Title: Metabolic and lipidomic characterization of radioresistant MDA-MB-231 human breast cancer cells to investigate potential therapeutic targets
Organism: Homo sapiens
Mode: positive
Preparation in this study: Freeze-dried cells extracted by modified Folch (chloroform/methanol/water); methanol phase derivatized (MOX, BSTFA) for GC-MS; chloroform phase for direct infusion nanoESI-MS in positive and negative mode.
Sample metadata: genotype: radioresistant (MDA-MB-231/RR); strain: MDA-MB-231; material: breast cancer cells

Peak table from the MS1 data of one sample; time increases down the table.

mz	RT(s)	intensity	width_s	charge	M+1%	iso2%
804.9	58	3.9e4	5	-	-	-
824.9	58	2.9e4	8	-	-	-
1035.1	58	2.8e4	2	-	-	-
685.3	58	2.6e4	2	-	-	-
533.2	58	2.0e4	5	-	-	-
784.6	58	3.3e4	12	-	-	-
785.7	58	3.1e4	1	-	-	-
1037.7	58	3.0e4	7	1	95	-
811.7	58	2.8e4	6	-	-	-
590.7	58	2.5e4	5	-	-	-
782.9	58	2.4e4	1	-	-	-
836.1	58	2.3e4	5	-	-	-
798.7	58	3.2e4	12	-	-	-
628.4	58	2.3e4	1	-	-	-
567.1	59	2.3e4	2	-	-	-
607.1	59	3.7e4	6	-	-	-
611.9	59	2.9e4	6	-	-	-
778.6	59	2.9e4	1	-	-	-
704.6	59	2.7e4	3	-	-	-
705.0	59	2.2e4	1	-	-	-
759.3	59	3.2e4	2	-	-	-
624.1	59	2.8e4	2	-	-	-
1040.8	59	2.3e4	4	-	-	-
576.1	59	2.3e4	1	-	-	-
791.0	59	2.2e4	3	1	76	-
615.0	59	3.6e4	4	-	-	-
1009.2	59	3.6e4	3	-	-	-
586.2	59	3.4e4	5	-	-	-
815.2	59	3.4e4	11	-	-	-
790.4	59	2.5e4	3	-	-	-
772.6	59	2.3e4	4	1	63	-
806.4	59	2.3e4	11	-	-	-
671.1	59	2.1e4	4	-	-	-
612.8	59	3.7e4	16	-	-	-
532.2	59	3.4e4	5	-	-	-
813.6	59	2.2e4	4	-	-	-
1168.5	59	2.1e4	5	1	95	-
703.9	59	2.0e4	2	-	-	-
746.5	59	3.4e4	6	-	-	-
734.5	59	3.3e4	8	-	-	-
